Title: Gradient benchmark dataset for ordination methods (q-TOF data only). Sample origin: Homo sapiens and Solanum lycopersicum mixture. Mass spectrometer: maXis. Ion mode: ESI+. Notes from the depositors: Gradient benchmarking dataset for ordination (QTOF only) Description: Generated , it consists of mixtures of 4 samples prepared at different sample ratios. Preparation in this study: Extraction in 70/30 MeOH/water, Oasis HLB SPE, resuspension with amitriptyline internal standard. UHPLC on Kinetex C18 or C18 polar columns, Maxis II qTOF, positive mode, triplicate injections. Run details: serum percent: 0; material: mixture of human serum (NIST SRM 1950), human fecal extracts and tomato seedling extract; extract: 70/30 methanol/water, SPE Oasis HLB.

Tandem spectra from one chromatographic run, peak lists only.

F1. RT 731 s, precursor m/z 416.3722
[80.047 11]
[94.064 13]
[119.083 12]
[134.095 11]
[136.112 15]
[138.058 41]
[148.112 11]
[150.129 20]
[162.124 8]
[182.114 21]
[194.118 100]
[195.122 9]
[234.146 9]
[248.169 12]
[314.287 19]
[328.295 20]
[370.346 26]
[371.347 9]

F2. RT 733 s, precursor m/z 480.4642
[191.097 5]
[196.206 23]
[197.208 5]
[208.207 100]
[209.209 12]
[283.274 5]

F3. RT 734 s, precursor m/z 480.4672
[196.206 26]
[208.173 5]
[208.206 100]
[209.179 5]
[209.207 11]
[226.215 14]

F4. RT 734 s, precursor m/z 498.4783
[196.206 28]
[197.208 5]
[208.206 100]
[209.209 17]
[226.217 14]

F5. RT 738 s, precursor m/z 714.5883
[233.227 5]
[245.227 4]
[250.254 13]
[262.253 100]
[263.257 21]
[272.259 5]
[280.263 12]
[516.478 13]
[517.481 5]
[518.493 4]
[534.486 9]

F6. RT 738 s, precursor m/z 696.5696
[161.136 4]
[233.230 5]
[245.240 5]
[250.252 6]
[262.253 100]
[263.257 16]
[272.263 6]
[280.263 13]
[516.476 9]
[518.496 7]
[524.503 8]
[552.530 11]
[553.534 7]
[622.032 8]

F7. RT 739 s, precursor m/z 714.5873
[250.253 12]
[262.253 100]
[263.256 18]
[272.258 5]
[280.263 12]
[516.478 12]
[517.481 5]
[534.487 8]

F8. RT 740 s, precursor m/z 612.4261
[182.049 100]
[183.052 8]
[194.049 16]
[196.066 26]
[250.112 27]
[544.332 32]
[545.329 11]
[546.330 5]
[556.331 29]
[557.335 11]

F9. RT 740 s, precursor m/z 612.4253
[182.050 100]
[183.050 8]
[194.050 13]
[196.065 23]
[250.113 27]
[251.118 4]
[544.332 29]
[545.332 11]
[556.333 29]
[557.335 9]

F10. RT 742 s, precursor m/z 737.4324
[286.027 13]
[288.024 6]
[318.053 20]
[342.280 100]
[343.284 19]
[346.085 10]
[705.367 22]
[706.368 12]
[707.368 10]
[708.373 5]

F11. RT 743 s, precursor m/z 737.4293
[184.080 4]
[286.027 19]
[287.036 5]
[318.052 26]
[342.279 100]
[343.283 26]
[346.084 11]
[348.075 4]
[443.352 4]
[705.361 21]
[706.366 16]
[707.360 12]
[708.364 5]
[735.564 5]

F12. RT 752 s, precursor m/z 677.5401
[134.970 23]
[159.111 22]
[183.090 21]
[184.074 100]
[229.239 38]
[237.182 29]
[264.063 26]
[310.264 35]
[317.248 24]
[356.263 25]
[357.271 31]
[370.318 25]
[373.271 34]
[377.171 39]
[465.252 23]
[517.432 24]
[675.437 31]
[675.514 60]

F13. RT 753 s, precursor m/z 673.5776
[125.096 10]
[137.096 8]
[183.112 8]
[184.070 9]
[227.139 10]
[241.156 9]
[261.181 9]
[273.189 8]
[308.292 9]
[309.259 61]
[310.257 9]
[337.250 16]
[355.264 100]
[356.268 30]
[357.279 12]
[377.168 10]
[389.235 8]
[671.501 15]

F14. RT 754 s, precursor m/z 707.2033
[223.063 65]
[225.062 26]
[285.009 38]
[286.004 23]
[287.007 29]
[299.060 96]
[301.061 59]
[355.069 63]
[356.072 67]
[357.068 100]
[358.073 33]
[359.030 40]
[360.028 35]
[361.022 56]
[431.087 31]
[596.469 24]
[597.484 27]
[705.526 23]

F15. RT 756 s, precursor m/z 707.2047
[223.065 52]
[224.070 21]
[225.049 33]
[285.008 37]
[287.010 36]
[299.064 61]
[300.062 33]
[301.061 49]
[355.070 81]
[356.072 71]
[357.069 100]
[358.069 45]
[359.029 32]
[360.027 33]
[361.028 49]
[362.031 20]
[373.100 31]
[431.085 31]

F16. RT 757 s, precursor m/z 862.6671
[252.273 9]
[264.268 100]
[265.273 17]
[282.279 14]
[341.305 12]
[502.503 10]
[520.509 35]
[521.511 13]
[844.611 5]

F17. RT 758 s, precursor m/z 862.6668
[252.270 8]
[264.269 100]
[265.272 19]
[282.280 15]
[502.498 8]
[520.511 36]
[521.512 12]

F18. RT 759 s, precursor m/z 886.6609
[323.271 8]
[341.283 13]
[342.289 5]
[357.278 20]
[358.285 5]
[492.310 4]
[494.326 100]
[495.330 31]
[496.332 8]
[850.599 5]
[884.604 56]

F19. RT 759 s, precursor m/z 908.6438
[173.053 42]
[209.124 30]
[252.267 38]
[266.277 37]
[415.272 50]
[484.281 31]
[516.310 100]
[517.311 30]
[520.504 79]
[692.961 31]
[891.550 35]
[906.589 36]

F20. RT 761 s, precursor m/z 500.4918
[95.087 10]
[138.063 6]
[184.213 6]
[198.223 12]
[210.222 90]
[211.225 13]
[228.232 100]
[229.242 13]
[246.245 6]
[272.255 15]
[464.451 10]
[482.387 5]
[482.459 64]
[483.461 19]

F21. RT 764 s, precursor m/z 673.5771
[125.095 4]
[145.100 8]
[147.115 7]
[149.134 8]
[201.166 6]
[213.170 6]
[215.178 16]
[227.145 14]
[245.153 26]
[309.257 61]
[310.261 24]
[319.243 7]
[337.251 46]
[338.258 12]
[355.263 100]
[356.267 30]
[357.273 8]
[373.278 6]

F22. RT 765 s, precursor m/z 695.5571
[131.084 36]
[149.136 34]
[197.076 28]
[261.227 21]
[319.244 27]
[321.241 28]
[323.260 51]
[357.268 29]
[395.255 25]
[401.266 100]
[552.543 40]
[553.535 28]
[554.440 25]
[653.419 22]
[693.497 69]
[693.640 33]

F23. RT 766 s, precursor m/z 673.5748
[135.116 4]
[145.101 8]
[149.134 5]
[163.151 4]
[201.164 4]
[215.179 7]
[227.142 8]
[245.155 20]
[309.259 48]
[310.262 12]
[319.245 5]
[337.253 35]
[338.256 9]
[355.263 100]
[356.268 22]
[357.276 7]

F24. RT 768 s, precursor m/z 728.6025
[147.113 4]
[254.248 6]
[259.241 11]
[260.245 4]
[264.270 9]
[272.257 26]
[273.261 7]
[276.270 100]
[277.240 5]
[277.273 24]
[294.281 10]
[338.306 4]
[350.299 9]
[368.315 16]
[530.491 14]
[531.495 9]
[532.507 6]
[548.506 11]

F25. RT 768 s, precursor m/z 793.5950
[184.071 10]
[342.274 7]
[401.265 100]
[402.273 26]
[433.243 12]
[592.400 7]
[614.457 6]
[625.465 6]
[629.475 15]
[790.560 8]
[791.559 12]

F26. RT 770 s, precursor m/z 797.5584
[97.029 20]
[164.004 19]
[184.076 28]
[190.900 24]
[264.275 19]
[339.296 20]
[362.310 17]
[386.306 36]
[415.224 17]
[433.231 100]
[434.233 28]
[437.190 25]
[476.274 33]
[519.295 91]
[520.301 36]
[538.525 33]
[629.466 19]
[795.516 19]

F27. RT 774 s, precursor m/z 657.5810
[135.116 5]
[147.118 7]
[149.133 6]
[163.149 5]
[175.150 5]
[181.125 5]
[195.141 6]
[201.165 12]
[215.179 18]
[243.215 4]
[247.170 8]
[247.244 9]
[249.185 4]
[261.187 10]
[265.254 7]
[283.264 6]
[357.280 100]
[358.282 21]

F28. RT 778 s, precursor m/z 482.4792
[196.208 6]
[208.207 100]
[209.209 15]
[226.215 11]
[236.239 16]
[264.273 9]

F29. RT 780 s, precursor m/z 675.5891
[135.116 4]
[147.118 5]
[161.132 6]
[175.147 5]
[177.127 5]
[215.177 11]
[221.154 10]
[229.195 5]
[247.170 10]
[247.246 5]
[261.188 5]
[265.252 6]
[275.202 7]
[339.274 8]
[357.281 100]
[358.280 30]
[373.236 5]
[673.522 6]

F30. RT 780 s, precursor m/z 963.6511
[599.459 24]
[683.300 18]
[683.366 100]
